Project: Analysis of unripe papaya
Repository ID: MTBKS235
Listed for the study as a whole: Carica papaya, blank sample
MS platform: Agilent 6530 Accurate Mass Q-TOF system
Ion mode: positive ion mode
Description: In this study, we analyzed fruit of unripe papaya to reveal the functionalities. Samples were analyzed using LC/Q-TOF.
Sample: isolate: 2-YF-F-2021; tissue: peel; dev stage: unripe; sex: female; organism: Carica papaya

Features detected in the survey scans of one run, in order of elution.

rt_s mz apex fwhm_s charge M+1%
2413 239.127 1.3e3 5 - -
2418 424.282 1.4e3 3 - -
2418 572.435 1.7e3 3 - -
2419 274.274 2.0e3 16 - -
2419 239.130 1.3e3 7 - -
2420 371.314 1.7e3 9 - -
2420 408.309 1.9e3 5 - -
2420 142.098 1.3e3 15 - -
2421 694.140 2.2e3 21 - -
2421 748.037 1.9e3 21 - -
2422 239.127 1.4e3 5 - -
2424 748.035 1.5e3 4 - -
2425 748.042 1.5e3 4 - -
2426 924.014 2.2e3 21 - -
2426 279.159 1.9e3 4 - -
2427 484.386 1.7e3 2 - -
2428 113.132 1.4e3 7 - -
2429 274.273 2.1e3 14 - -
2429 393.290 2.3e3 9 - -
2429 279.161 1.7e3 3 - -
2429 158.964 1.4e3 21 - -
2430 436.342 1.6e3 8 - -
2430 408.309 1.8e3 12 - -
2430 429.240 1.4e3 8 - -
2430 413.266 3.0e3 9 - -
2430 391.438 2.3e3 7 - -
2430 279.158 2.0e3 6 - -
2433 218.211 1.7e3 16 - -
2434 616.464 1.4e3 24 - -
2434 748.037 1.9e3 16 - -
2435 141.113 1.3e3 19 - -
2435 393.291 1.2e3 3 - -
2437 694.141 2.1e3 21 1 60
2437 239.130 1.2e3 11 - -
2442 218.211 1.7e3 4 - -
2442 352.308 1.4e3 3 - -
2443 396.331 2.6e3 25 - -
2443 274.274 2.1e3 8 - -
2443 408.310 2.1e3 7 - -
2443 246.241 1.4e3 21 - -
2444 450.361 1.4e3 7 - -
2444 429.383 1.5e3 16 - -
2444 352.305 1.4e3 26 - -
2446 274.273 2.2e3 21 - -
2446 450.363 1.8e3 9 - -
2446 924.014 2.1e3 21 - -
2447 185.116 2.3e3 13 - -
2448 458.418 1.7e3 17 - -
2449 616.462 1.4e3 16 - -
2449 572.437 1.7e3 38 - -
2450 484.383 2.1e3 51 - -
2450 408.309 2.0e3 7 - -
2451 472.435 2.7e3 18 - -
2451 218.211 1.8e3 8 - -
2452 158.963 1.3e3 8 - -
2453 408.308 2.1e3 13 - -
2458 528.410 1.5e3 13 - -
2459 246.242 1.7e3 21 - -
2460 500.464 1.2e3 7 - -
2461 131.162 2.0e3 10 - -
2461 218.211 2.2e3 13 - -
2462 182.189 3.1e3 14 - -
2462 102.127 2.7e3 12 - -
2462 158.963 1.5e3 8 - -
2463 111.091 1.7e3 10 - -
2463 60.045 2.6e3 13 - -
2463 102.090 1.3e3 7 - -
2465 748.037 1.9e3 21 - -
2467 572.436 1.6e3 24 - -
2467 274.276 1.6e3 1 - -
2468 97.076 1.8e3 14 - -
2468 616.463 1.4e3 18 - -
2468 427.374 1.3e3 3 - -
2469 274.272 1.9e3 2 - -
2469 218.211 1.9e3 20 - -
2471 396.327 1.5e3 1 - -
2473 396.331 1.2e3 2 - -
2473 188.200 2.7e3 14 - -
2473 368.422 1.8e3 3 - -
2473 391.282 1.4e3 6 - -
2475 396.335 1.3e3 2 - -
2476 459.486 1.4e3 10 - -
2477 214.252 2.0e3 11 - -
2477 694.141 2.0e3 21 - -
2478 274.274 2.1e3 11 - -
2478 158.964 1.9e3 21 - -
2478 155.128 1.5e3 8 - -
2479 391.281 1.5e3 3 - -
2479 924.014 2.2e3 21 - -
2480 339.343 1.2e3 12 - -
2482 305.302 2.7e3 11 - -
2482 274.275 1.6e3 2 - -
2484 549.078 1.2e3 10 - -
2484 258.278 1.3e3 7 - -
2485 424.283 1.3e3 21 - -
2486 748.038 1.9e3 21 - -
2486 338.344 2.5e3 2 - -
2486 246.242 1.5e3 11 - -
2487 274.273 2.1e3 5 - -
2488 314.284 1.3e3 11 - -
